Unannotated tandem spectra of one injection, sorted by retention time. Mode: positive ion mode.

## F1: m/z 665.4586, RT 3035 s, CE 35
strong (>30%): 326.207 437.251 439.298
medium (5-30%): 211.052 229.164 324.235 409.416 453.956 534.453 550.301 552.510 610.169 629.323 633.521 645.782 647.402 648.302 656.616
weak (<5%): 253.208 262.201 387.297 393.309 442.204 477.126 482.581 599.302 605.002 609.157

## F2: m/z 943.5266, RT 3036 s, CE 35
strong (>30%): 557.428 558.394 762.489 765.029 821.134 906.456 925.534
medium (5-30%): 599.377 639.292 698.340 738.014 744.284 794.458 797.224 807.724 811.216 812.538 817.995 823.547 824.451 861.013 884.992 893.191 893.839 898.758 899.401 920.945 924.792

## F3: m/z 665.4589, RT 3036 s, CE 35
strong (>30%): 326.227 439.357 550.370
medium (5-30%): 211.071 229.231 324.154 409.375 437.409 534.291 647.362
weak (<5%): 226.824 461.198 500.259 522.374 533.215 539.762 545.009 548.043 600.077 605.435 606.335 629.218 630.220 633.146

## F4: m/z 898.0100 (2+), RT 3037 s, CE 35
strong (>30%): 775.431 831.930
medium (5-30%): 718.846 725.851 761.287 766.686 823.312 832.573 1450.936
weak (<5%): 653.258 660.543 669.461 717.110 719.693 726.578 728.038 782.500 784.445 790.616 817.947 880.298 943.351 1224.715 1450.240 1451.943 1549.053 1549.818

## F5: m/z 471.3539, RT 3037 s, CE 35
strong (>30%): 227.043 245.214 340.176
medium (5-30%): 198.942 253.072 295.114 352.227 425.276 453.217
weak (<5%): 225.229 243.080 358.148

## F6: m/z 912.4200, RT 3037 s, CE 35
strong (>30%): 600.407 731.290
medium (5-30%): 387.272 396.141 469.326 499.147 500.837 572.367 602.642 652.578 703.490 713.424 820.086 850.690 866.573 894.241 898.759
weak (<5%): 323.272 554.701 555.433 556.422 621.431 629.380 638.099 683.543 745.274 795.982 798.661

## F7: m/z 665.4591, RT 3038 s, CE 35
strong (>30%): 326.152 439.363 550.451
medium (5-30%): 211.141 229.155 324.189 437.233 522.379 534.397 629.091 647.346
weak (<5%): 369.430 387.290 409.082 510.208 519.323 595.266 597.388 603.539 619.735 648.257 655.914 657.054

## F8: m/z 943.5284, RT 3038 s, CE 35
strong (>30%): 557.370 558.396 658.614 714.987 806.975 811.028 821.515 829.622 856.051 861.599 862.263 868.327 877.237 899.084 911.227 925.294
medium (5-30%): 682.350 744.633 762.377 778.652 794.159 796.809 812.144 833.017 893.631 899.851 922.581 926.209

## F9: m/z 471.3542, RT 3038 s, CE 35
strong (>30%): 227.069 245.236 340.084
medium (5-30%): 295.261 352.214 425.252 453.297
weak (<5%): 198.911 224.754 253.050 358.113

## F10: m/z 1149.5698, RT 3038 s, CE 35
strong (>30%): 626.287 680.539 799.621 829.842 868.236 878.296 902.559 914.664 936.637 941.655 944.884 947.430 965.669 983.669 992.824 1018.568 1027.007 1028.075 1039.857 1043.837 1046.487 1076.047 1081.168 1105.650 1112.172 1121.331 1130.747 1131.578

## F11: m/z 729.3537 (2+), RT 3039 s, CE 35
strong (>30%): 684.779 689.315 769.391 981.550
medium (5-30%): 388.128 477.036 484.261 502.251 579.223 597.242 598.247 628.179 654.560 670.816 675.947 685.910 710.466 711.420 751.520 837.191 865.333 888.629 956.379 963.766 980.900 1002.024 1071.535 1255.596

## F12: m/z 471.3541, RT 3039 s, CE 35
strong (>30%): 227.100 245.192 340.204
medium (5-30%): 295.206 425.289 453.255
weak (<5%): 199.157 253.116 352.114 462.502

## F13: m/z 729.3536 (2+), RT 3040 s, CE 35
strong (>30%): 548.302 597.286 684.814 689.403 710.486 751.324 769.338 981.486
medium (5-30%): 414.153 447.343 498.090 502.349 579.534 598.440 645.725 662.864 671.044 698.481 706.321 711.537 713.586 719.113 786.528 889.533 956.452 991.191 992.055 1255.714

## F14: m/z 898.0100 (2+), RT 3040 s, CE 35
strong (>30%): 718.891 775.419 831.884
medium (5-30%): 662.435 725.721 728.000 761.313 766.560 782.476 822.944 832.529 1450.551 1674.748
weak (<5%): 606.171 669.527 704.699 710.062 716.481 726.471 773.664 776.799 817.912 879.430 1224.630 1337.753 1454.547 1549.275 1550.060

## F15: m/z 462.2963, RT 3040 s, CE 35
strong (>30%): 269.109 297.116 331.167
medium (5-30%): 155.988 279.083 303.224 313.125 374.955 444.294
weak (<5%): 246.266 256.941 315.159 330.403 345.401 349.203 371.243 404.374 418.426

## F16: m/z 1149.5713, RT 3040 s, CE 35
strong (>30%): 555.450 849.528 887.418 890.057 947.419 975.532 1012.605 1036.591 1042.319 1060.624
medium (5-30%): 411.439 541.514 585.278 762.409 772.490 905.459 907.572 922.518 934.859 973.360 978.553 986.516 1010.529 1086.594 1113.507 1131.639 1132.955

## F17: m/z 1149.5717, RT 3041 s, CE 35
strong (>30%): 394.297 435.850 472.257 666.390 770.192 811.275 817.497 830.800 844.544 855.686 890.505 938.377 984.534 991.493 1017.300 1019.118 1052.444 1071.982 1083.597 1091.839 1093.430 1109.975 1116.879 1131.465 1136.441
medium (5-30%): 506.388 828.536 1129.792

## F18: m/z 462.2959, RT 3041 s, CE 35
strong (>30%): 269.140 297.091
medium (5-30%): 156.041 279.231 303.142 313.188 331.132 444.405

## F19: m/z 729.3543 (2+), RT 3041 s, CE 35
strong (>30%): 548.357 597.307 618.559 639.441 646.831 653.833 685.036 689.296 710.377 711.350 769.328 859.754 956.294 981.145
medium (5-30%): 450.802 496.325 502.249 579.550 611.349 672.147 674.746 701.648 712.649 785.066 809.255 865.693 970.786 984.696

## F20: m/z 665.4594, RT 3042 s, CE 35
strong (>30%): 326.158 550.326
medium (5-30%): 210.998 327.158 437.133 439.318 551.364
weak (<5%): 211.967 229.197 438.469 440.456 522.359 523.282 534.393 552.172 600.578 648.362

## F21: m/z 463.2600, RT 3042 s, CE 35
strong (>30%): 280.152 297.152 298.149 446.279
medium (5-30%): 156.140 211.125 262.203 269.104 270.150 331.109 428.237 444.513 445.313
weak (<5%): 157.060 224.191 246.192 252.084 263.175 299.226 303.273 304.345 313.276 332.130 400.300

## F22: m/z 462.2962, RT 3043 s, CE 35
strong (>30%): 269.150 297.159
medium (5-30%): 156.087 279.199 303.133 313.226 331.067 444.173

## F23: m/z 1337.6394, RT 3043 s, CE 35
strong (>30%): 570.120 647.415 755.750 778.563 805.224 930.558 980.891 1142.813 1165.913 1183.828 1191.430 1223.674 1226.576 1270.004 1299.222 1318.760 1319.703
medium (5-30%): 433.198 544.711 793.303 847.238 882.924 1014.465 1122.847 1205.702 1255.976 1301.818 1302.736

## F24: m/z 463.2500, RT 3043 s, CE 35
strong (>30%): 269.104 280.072 297.083 298.126 446.352
medium (5-30%): 156.139 211.125 263.164 270.205 303.148 313.263 331.113 428.402 445.266
weak (<5%): 252.132 299.209 332.238 382.236 427.736 444.240

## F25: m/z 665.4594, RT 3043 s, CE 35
strong (>30%): 326.119 327.266 550.352 551.477
medium (5-30%): 210.951 211.975 523.282
weak (<5%): 324.118 437.753 438.756 440.487 522.377 552.564 578.108 600.359 601.191 621.745 630.150 648.215 657.345

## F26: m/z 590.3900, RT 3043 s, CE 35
strong (>30%): 312.094 326.082 425.227 473.176
medium (5-30%): 213.079 261.069 265.233 267.131 279.188 281.190 360.298 376.279 377.385 378.306 397.369 424.345 431.274 445.356 458.141 459.253 544.371 571.812 572.419
weak (<5%): 229.105 263.053 313.234 430.515 444.733

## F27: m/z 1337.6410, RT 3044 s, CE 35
strong (>30%): 981.920 1078.649 1231.694 1280.956 1308.839 1319.670
medium (5-30%): 421.345 531.377 791.265 808.429 813.418 969.358 973.170 1022.711 1026.917 1097.768 1150.787 1175.105 1179.931 1205.023 1207.918 1262.795 1270.837 1276.648 1301.549 1303.061 1318.235 1320.966

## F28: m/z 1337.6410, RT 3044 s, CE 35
strong (>30%): 526.110 645.766 760.639 951.859 1011.805 1044.824 1051.765 1062.769 1090.541 1144.379 1174.089 1179.129 1219.686
medium (5-30%): 501.664 579.025 883.388 1061.764 1223.489 1283.842

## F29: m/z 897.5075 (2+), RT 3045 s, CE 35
strong (>30%): 719.447 775.361 775.999 832.233
medium (5-30%): 662.496 669.625 718.775 726.187 728.170 766.975 785.046 823.219 833.031 1450.753 1451.745 1549.843 1550.792
weak (<5%): 710.623 716.880 761.898 766.114 784.440 818.583 1224.584 1337.688 1338.644 1455.837 1794.142

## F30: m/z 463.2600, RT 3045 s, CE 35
strong (>30%): 156.113 269.125 280.225 297.113 298.123 446.344
medium (5-30%): 211.172 270.156 279.277 303.151 313.273 331.154 428.395 445.232
weak (<5%): 157.070 224.134 246.176 252.056 263.026 299.138 304.195 314.240 332.183 400.398 427.696 444.235

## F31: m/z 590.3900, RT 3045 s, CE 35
strong (>30%): 425.232 459.170 473.201
medium (5-30%): 213.141 267.113 279.249 281.241 312.242 326.117 360.144 378.223 397.218 431.226 445.350 458.197 544.338 571.745 572.472
weak (<5%): 199.108 247.107 265.263 311.349 346.174 377.321 428.272 457.405

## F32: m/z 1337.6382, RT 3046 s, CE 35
strong (>30%): 476.393 685.496 777.059 818.213 828.354 836.541 904.846 918.087 927.158 1020.695 1074.164 1131.433 1181.988 1250.155 1260.493 1269.152 1279.125 1279.857 1283.395 1293.807 1313.301 1318.885
medium (5-30%): 565.456 771.226 942.501 1022.490 1068.732 1150.477

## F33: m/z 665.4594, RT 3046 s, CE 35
strong (>30%): 326.271 550.293 551.687 587.622 600.339
medium (5-30%): 211.216 327.213 376.253 401.329 478.292 479.000 507.541 522.276 523.320 544.600 552.445 561.445 579.338 588.722 591.527 601.046 622.260 648.365 649.483 656.053 656.899 657.580
weak (<5%): 626.355

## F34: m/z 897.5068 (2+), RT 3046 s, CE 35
strong (>30%): 719.083 775.677 832.214
medium (5-30%): 662.581 719.958 725.860 726.567 728.166 776.482 823.263 833.001 1450.804 1451.759 1550.803
weak (<5%): 606.233 669.795 761.274 762.116 766.576 782.711 817.855 818.584 879.778 1225.637 1454.834 1455.809 1549.835 1551.886

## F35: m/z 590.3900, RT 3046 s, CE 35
strong (>30%): 312.075 397.239 425.161 473.251 572.393
medium (5-30%): 212.993 267.074 279.211 326.052 360.075 378.221 431.238 445.328 458.652 459.270 544.351 571.542
weak (<5%): 185.162 199.180 227.038 232.960 247.002 261.158 265.190 313.264 377.216 380.257 527.009

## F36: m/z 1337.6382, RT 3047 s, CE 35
strong (>30%): 658.748 735.441 911.993 935.443 949.608 967.502 1010.702 1030.189 1033.045 1059.783 1074.690 1156.932 1163.881 1167.528 1170.396 1191.989 1201.002 1211.844 1271.809 1277.337 1288.453 1297.172 1320.291 1321.282 1328.662
medium (5-30%): 1062.681 1189.819 1306.461

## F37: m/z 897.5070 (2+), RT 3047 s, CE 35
strong (>30%): 719.191 775.661 832.223
medium (5-30%): 662.531 669.680 726.122 766.562 776.527 833.052 1450.795 1451.785
weak (<5%): 709.951 727.987 761.378 782.698 818.166 823.130 1224.554 1338.291 1549.775 1550.756 1778.681

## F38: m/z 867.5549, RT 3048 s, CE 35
strong (>30%): 540.305 653.432
medium (5-30%): 427.256 494.742 495.411 512.313 522.305 554.403 608.481 625.501 629.463 635.448
weak (<5%): 328.205 378.038 380.167 381.268 395.291 396.679 423.087 425.398 441.420 455.465 509.293 553.762 607.501 754.538 823.496 856.310

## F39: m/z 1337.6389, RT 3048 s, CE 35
strong (>30%): 638.365 709.670 750.123 797.637 909.058 912.559 919.014 992.387 1010.465 1084.617 1095.279 1110.645 1125.627 1150.517 1156.600 1174.555 1233.351 1259.216 1262.016 1268.326 1277.107 1320.124
medium (5-30%): 540.454 708.318 830.510 873.578 1173.476 1309.537

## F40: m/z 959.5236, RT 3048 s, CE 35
strong (>30%): 376.302 662.411 686.641 702.563 707.265 724.505 744.737 760.943 794.262 812.429 843.989 853.312 862.828 869.480 877.625 878.392 879.059 893.619 895.908 903.992 905.536 911.626 916.152 919.652 923.427 932.467 941.419 942.336

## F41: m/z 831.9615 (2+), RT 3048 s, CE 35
strong (>30%): 653.152 709.914 718.791 766.393
medium (5-30%): 586.300 596.879 603.321 651.655 660.327 685.331 709.294 716.332 749.604 752.220 757.214 811.171 813.092 1192.095 1319.886 1418.011 1418.859
weak (<5%): 570.121 700.902 774.388 775.476 1033.063 1192.729 1205.840

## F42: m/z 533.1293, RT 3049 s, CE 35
strong (>30%): 271.075
weak (<5%): 401.226 515.289

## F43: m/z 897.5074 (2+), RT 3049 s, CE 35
strong (>30%): 718.821 775.372 831.902
medium (5-30%): 662.390 669.368 725.876 727.907 782.256 1450.683 1549.761
weak (<5%): 709.950 715.384 722.464 761.444 766.384 784.315 822.971 832.589 1061.648 1224.544 1337.710 1454.810 1790.213

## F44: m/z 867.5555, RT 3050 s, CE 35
strong (>30%): 540.367 653.420
medium (5-30%): 423.158 427.179 494.308 495.347 512.299 522.263 608.456 625.440 629.497 635.437
weak (<5%): 328.277 351.348 381.314 409.142 425.227 441.207 554.411 589.244 607.409 744.751 849.550

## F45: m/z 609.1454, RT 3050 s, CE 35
strong (>30%): 477.219 543.505 590.335 591.340
medium (5-30%): 262.936 333.158 373.710 391.282 405.260 447.101 462.681 478.441 492.521 493.357 494.656 510.332 524.295 529.550 534.371 542.378 544.846 557.312 563.883 564.918 565.581 572.479 573.307 592.375

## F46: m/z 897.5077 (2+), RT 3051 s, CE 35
strong (>30%): 718.856 775.367 831.852
medium (5-30%): 662.415 725.786 727.791 766.392 822.866 1450.917 1549.871
weak (<5%): 605.791 612.960 669.416 718.010 761.349 782.360 784.483 817.892 946.545 1224.622 1337.732 1454.381

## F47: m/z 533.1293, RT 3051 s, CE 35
strong (>30%): 271.035
weak (<5%): 515.223

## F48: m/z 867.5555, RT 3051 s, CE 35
strong (>30%): 540.404 653.318
medium (5-30%): 267.097 409.055 423.249 427.004 495.331 522.233 608.326 625.315 629.580 635.390 849.613
weak (<5%): 328.150 381.300 396.203 425.010 493.256 494.293 512.416 554.200 710.812 736.538 779.855 790.993 792.191 834.101 850.621

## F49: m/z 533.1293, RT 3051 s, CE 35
strong (>30%): 271.179 272.105 273.142 499.268 517.226
medium (5-30%): 297.197 315.194 339.137 381.273 481.130 498.573 516.415
weak (<5%): 255.215 363.112 397.121 399.237 404.282 417.100 468.756 505.388

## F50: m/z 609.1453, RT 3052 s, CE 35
strong (>30%): 590.372 591.437
medium (5-30%): 213.048 326.122 391.314 405.247 427.182 428.469 444.335 446.479 459.317 477.229 478.384 484.435 493.330 494.959 504.433 535.779 543.146 546.862 552.587 563.544 564.293 565.378 572.278 576.193 581.330 582.077

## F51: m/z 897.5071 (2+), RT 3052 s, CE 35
strong (>30%): 718.872 775.333 831.865
medium (5-30%): 662.382 669.399 725.803 823.007 1450.336 1450.953
weak (<5%): 607.267 704.859 716.948 727.995 761.491 766.394 776.217 782.346 784.423 817.852 879.374 885.518 1061.453 1210.727 1224.646 1337.783 1454.689 1550.009

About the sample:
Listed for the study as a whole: food metagenome, blank sample
MS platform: LTQ-FT (Thermo Fisher Scientific)
Run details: food: Natto; organism: food metagenome
Project: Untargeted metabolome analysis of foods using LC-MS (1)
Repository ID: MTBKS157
